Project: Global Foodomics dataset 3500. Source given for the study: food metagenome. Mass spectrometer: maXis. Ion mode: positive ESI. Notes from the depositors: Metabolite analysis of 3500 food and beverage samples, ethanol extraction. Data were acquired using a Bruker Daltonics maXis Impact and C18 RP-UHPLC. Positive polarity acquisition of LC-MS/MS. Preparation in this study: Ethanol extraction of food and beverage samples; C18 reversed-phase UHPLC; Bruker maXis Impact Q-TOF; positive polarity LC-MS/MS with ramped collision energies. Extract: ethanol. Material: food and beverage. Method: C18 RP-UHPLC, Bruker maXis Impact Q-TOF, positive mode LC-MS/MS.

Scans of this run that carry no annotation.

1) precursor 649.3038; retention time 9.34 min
DOMINANT [50-100%]:
649.303
INTERMEDIATE [10-50%]:
575.265 576.269
MINOR [0-10%]:
117.091 337.102 475.213 521.418 523.397 547.274 548.274 549.285 549.490 577.268 577.295 578.278 603.257 621.305 622.304

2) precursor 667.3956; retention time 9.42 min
DOMINANT [50-100%]:
541.388 667.396
INTERMEDIATE [10-50%]:
148.998 519.404 542.390
MINOR [0-10%]:
387.157 467.253 520.408 541.312 543.397 544.401 559.400 560.393 571.477 573.485 622.027 664.481 665.490

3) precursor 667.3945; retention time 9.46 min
DOMINANT [50-100%]:
541.388 667.395
INTERMEDIATE [10-50%]:
148.998 542.389 559.401
MINOR [0-10%]:
387.156 467.255 519.405 520.408 543.391 544.397 573.488 622.030 665.499

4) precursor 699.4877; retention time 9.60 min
DOMINANT [50-100%]:
384.327 401.354
INTERMEDIATE [10-50%]:
385.328 402.355 573.489 575.498 665.599 666.601
MINOR [0-10%]:
105.069 135.114 183.042 313.276 355.299 367.300 574.490 577.522 599.505 699.477

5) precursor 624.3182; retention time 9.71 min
DOMINANT [50-100%]:
621.308 622.311
INTERMEDIATE [10-50%]:
561.287 562.290 622.029
MINOR [0-10%]:
461.234 563.293 593.278

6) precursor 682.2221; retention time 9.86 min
DOMINANT [50-100%]:
622.200 624.203
INTERMEDIATE [10-50%]:
262.256 494.156 496.149 520.135 521.131 522.135 623.203 625.204 682.215
MINOR [0-10%]:
298.274 365.110 381.383 523.140 649.197 651.205 664.626

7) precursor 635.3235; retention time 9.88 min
DOMINANT [50-100%]:
635.323
INTERMEDIATE [10-50%]:
561.286
MINOR [0-10%]:
447.214 459.217 460.227 461.231 462.237 487.257 533.256 534.262 535.271 562.289 563.299 564.301 589.283 590.283 607.297 608.290

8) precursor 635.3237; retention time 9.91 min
DOMINANT [50-100%]:
635.322
INTERMEDIATE [10-50%]:
561.284
MINOR [0-10%]:
461.237 507.393 562.290 563.294 607.295 632.429

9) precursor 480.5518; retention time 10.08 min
DOMINANT [50-100%]:
480.551
MINOR [0-10%]:
256.300

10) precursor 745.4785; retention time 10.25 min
DOMINANT [50-100%]:
148.998 184.074 619.470 745.478
INTERMEDIATE [10-50%]:
289.216 345.245 465.236 575.498 597.488 598.493 599.503 601.520 620.471 621.484 623.472 743.616
MINOR [0-10%]:
183.039 573.491

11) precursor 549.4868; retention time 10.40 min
DOMINANT [50-100%]:
549.487
INTERMEDIATE [10-50%]:
95.087 121.103 123.117 219.209 237.222 494.006
MINOR [0-10%]:
81.069 107.084 109.102 111.116 135.115 137.130 149.137 239.241 282.283 547.435

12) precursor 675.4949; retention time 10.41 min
DOMINANT [50-100%]:
549.488
INTERMEDIATE [10-50%]:
239.237 550.493
MINOR [0-10%]:
95.087 109.100 121.102 123.119 135.119 155.010 183.041 237.223 311.261 313.271 551.498 574.488 575.499 577.517 673.495

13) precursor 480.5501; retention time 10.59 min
DOMINANT [50-100%]:
480.552
MINOR [0-10%]:
220.146 242.283 310.310 464.521

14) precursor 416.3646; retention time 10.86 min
DOMINANT [50-100%]:
150.068 151.075
INTERMEDIATE [10-50%]:
152.081 191.107 416.365
MINOR [0-10%]:
107.050 122.072 123.080 135.080 149.096 163.075 177.091 192.110 205.122

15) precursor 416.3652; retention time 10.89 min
DOMINANT [50-100%]:
151.075
INTERMEDIATE [10-50%]:
150.068 152.080 191.107 416.365
MINOR [0-10%]:
107.051 122.073 123.080 135.080 149.096 163.076 164.082 177.092 192.110

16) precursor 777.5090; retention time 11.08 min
DOMINANT [50-100%]:
184.073
INTERMEDIATE [10-50%]:
317.249 373.273 651.496
MINOR [0-10%]:
148.999 183.043 185.077 275.199 315.229 318.250 335.258 374.278 375.288 391.287 603.537 604.540 652.499 653.504

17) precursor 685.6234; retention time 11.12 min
DOMINANT [50-100%]:
384.326 386.342 559.471
INTERMEDIATE [10-50%]:
105.071 385.329 387.348 401.353 403.368 513.258 560.480 569.320 667.613
MINOR [0-10%]:
337.275 355.306 402.354 514.254 561.485 683.459

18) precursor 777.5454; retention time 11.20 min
DOMINANT [50-100%]:
184.074 777.548
MINOR [0-10%]:
101.072 148.998 149.135 185.078 201.054 317.251 337.275 373.275 497.307 521.306 577.529 603.528 604.544 651.506 652.500 653.524

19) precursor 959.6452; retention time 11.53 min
DOMINANT [50-100%]:
959.639
MINOR [0-10%]:
87.044 117.093 417.251 475.283 533.330 591.371 592.383 649.402 707.464 737.514 765.498 766.502 957.162 957.654

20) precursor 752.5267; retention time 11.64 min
DOMINANT [50-100%]:
148.998
INTERMEDIATE [10-50%]:
603.537 623.502 624.496 625.517 629.555 749.506 750.510 752.531
MINOR [0-10%]:
95.086 121.103 335.255 469.270 578.518 601.519 626.519 627.513 630.557

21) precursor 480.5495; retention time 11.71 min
DOMINANT [50-100%]:
480.553
MINOR [0-10%]:
254.284 282.313 464.521

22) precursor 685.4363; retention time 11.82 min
DOMINANT [50-100%]:
685.437
MINOR [0-10%]:
553.335

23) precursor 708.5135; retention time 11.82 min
DOMINANT [50-100%]:
495.266 551.329 607.392 663.455
INTERMEDIATE [10-50%]:
496.272 552.331 608.396 664.459
MINOR [0-10%]:
439.202 440.207 497.272 553.336 609.397 665.463 708.506

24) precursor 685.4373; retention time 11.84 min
DOMINANT [50-100%]:
685.437

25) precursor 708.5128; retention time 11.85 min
DOMINANT [50-100%]:
495.266 551.330 607.391 663.455
INTERMEDIATE [10-50%]:
496.271 552.331 608.395 664.456
MINOR [0-10%]:
439.206 440.211 497.272 553.336 609.397 665.461 708.509

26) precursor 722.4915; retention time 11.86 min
DOMINANT [50-100%]:
685.436
INTERMEDIATE [10-50%]:
148.998 495.268 551.330 552.333 599.505 607.392 608.395 663.454 664.457 686.441
MINOR [0-10%]:
439.203 496.269 573.488 577.521 595.472 597.487 722.483

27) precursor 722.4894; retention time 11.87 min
DOMINANT [50-100%]:
148.997 685.437
INTERMEDIATE [10-50%]:
495.265 551.328 552.333 573.488 577.523 595.472 597.482 599.503 607.394 608.397 663.454 664.456 686.439 722.480
MINOR [0-10%]:
596.473 600.509

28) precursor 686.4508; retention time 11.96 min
DOMINANT [50-100%]:
686.449
MINOR [0-10%]:
671.123 671.789

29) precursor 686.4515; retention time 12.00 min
DOMINANT [50-100%]:
686.452
MINOR [0-10%]:
670.782

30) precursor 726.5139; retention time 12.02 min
DOMINANT [50-100%]:
148.997 599.501
INTERMEDIATE [10-50%]:
577.518 578.524 597.483 598.489 600.506 723.492 724.496 726.511
MINOR [0-10%]:
109.101 167.009 443.251 469.270 575.501 601.513 603.532 685.433

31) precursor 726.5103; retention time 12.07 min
DOMINANT [50-100%]:
148.998 599.504
INTERMEDIATE [10-50%]:
577.522 578.522 597.481 600.507 601.513 603.532 723.489 724.494 726.515
MINOR [0-10%]:
167.008 183.043 265.252 469.267 575.506 576.499 598.488

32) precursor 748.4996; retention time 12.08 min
DOMINANT [50-100%]:
148.998
INTERMEDIATE [10-50%]:
167.007 577.517 599.506 619.461 621.486 622.490 625.514 745.469 748.497
MINOR [0-10%]:
150.001 467.248 600.506 603.531 618.460 623.498 744.465 746.474

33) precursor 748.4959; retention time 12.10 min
DOMINANT [50-100%]:
148.998
INTERMEDIATE [10-50%]:
467.254 599.506 603.534 618.456 619.460 621.485 622.491 623.498 625.517 745.471 748.499
MINOR [0-10%]:
167.007 574.490 577.522 597.479 620.467 746.477

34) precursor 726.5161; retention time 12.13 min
DOMINANT [50-100%]:
148.998 599.503
INTERMEDIATE [10-50%]:
577.517 597.481 598.486 600.507 601.514 603.533 723.490 726.513
MINOR [0-10%]:
121.100 167.011 469.269 575.503 576.506 578.521 596.475 724.501

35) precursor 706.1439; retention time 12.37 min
DOMINANT [50-100%]:
577.521 706.150
INTERMEDIATE [10-50%]:
578.522
MINOR [0-10%]:
148.996 191.179 351.229 447.293 579.524 663.446

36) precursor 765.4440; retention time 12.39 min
DOMINANT [50-100%]:
765.444
INTERMEDIATE [10-50%]:
323.197 487.220 595.473
MINOR [0-10%]:
101.073 170.979 335.259 465.238 488.220 577.515 596.474 599.501 763.450

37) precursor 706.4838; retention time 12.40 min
DOMINANT [50-100%]:
577.519 706.483
INTERMEDIATE [10-50%]:
578.528
MINOR [0-10%]:
111.119 149.133 239.239 505.339

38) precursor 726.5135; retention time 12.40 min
DOMINANT [50-100%]:
148.997 599.502
INTERMEDIATE [10-50%]:
575.504 577.519 578.523 597.483 600.504 723.491 724.490 726.513
MINOR [0-10%]:
167.007 239.233 443.250 469.270 598.485 601.512 603.533 724.803

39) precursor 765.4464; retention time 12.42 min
DOMINANT [50-100%]:
765.444
INTERMEDIATE [10-50%]:
323.198 487.219 595.469
MINOR [0-10%]:
101.070 124.939 170.981 324.202 335.256 431.200 465.240 466.239 488.220 577.524 578.528 596.478 599.494 763.477

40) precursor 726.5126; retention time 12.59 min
DOMINANT [50-100%]:
148.998
INTERMEDIATE [10-50%]:
577.520 597.481 599.502 600.503 723.493 724.816 726.510
MINOR [0-10%]:
81.070 109.101 167.007 469.269 470.276 575.503 578.523 598.491 601.503 724.488

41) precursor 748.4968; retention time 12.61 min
DOMINANT [50-100%]:
148.997
INTERMEDIATE [10-50%]:
599.504 603.536 619.461 621.485 622.490 623.500 625.516 745.469 748.497
MINOR [0-10%]:
167.007 465.240 467.257 469.273 597.480 600.508 744.471 746.477

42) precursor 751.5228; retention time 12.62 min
DOMINANT [50-100%]:
148.997 751.527
INTERMEDIATE [10-50%]:
603.538 622.491 623.497 625.521 626.520 748.498 749.506
MINOR [0-10%]:
167.008 467.250 469.259 470.276 600.516 601.517 604.552 624.505 747.488

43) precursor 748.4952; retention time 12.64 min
DOMINANT [50-100%]:
148.998
INTERMEDIATE [10-50%]:
619.464 621.489 622.488 625.518 745.474 748.497
MINOR [0-10%]:
167.010 467.251 469.270 597.480 599.502 600.510 603.543 618.461 623.499 626.514 746.476

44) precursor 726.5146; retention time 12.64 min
DOMINANT [50-100%]:
148.997
INTERMEDIATE [10-50%]:
167.008 469.269 577.520 578.523 597.484 599.502 600.504 723.490 726.509
MINOR [0-10%]:
575.500 576.505 596.470 598.490 601.512 603.537 724.499 724.815

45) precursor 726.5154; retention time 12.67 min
DOMINANT [50-100%]:
148.997 599.501
INTERMEDIATE [10-50%]:
167.008 577.518 578.529 597.483 598.486 600.506 723.487 724.495 726.513
MINOR [0-10%]:
183.043 443.254 469.273 575.506 601.509 617.515 724.812

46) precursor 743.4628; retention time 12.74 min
DOMINANT [50-100%]:
148.997 617.455 743.462
INTERMEDIATE [10-50%]:
465.237 595.472 596.476 597.487 618.460 619.468
MINOR [0-10%]:
121.102 167.008 261.221 466.241 467.253 598.495 599.505 620.474 621.486

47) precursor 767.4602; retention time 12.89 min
DOMINANT [50-100%]:
597.487 767.461
INTERMEDIATE [10-50%]:
598.492
MINOR [0-10%]:
170.978 183.041 323.194 325.210 335.260 336.259 337.278 465.230 487.219 488.219 489.236 595.470 599.501 600.513 765.443
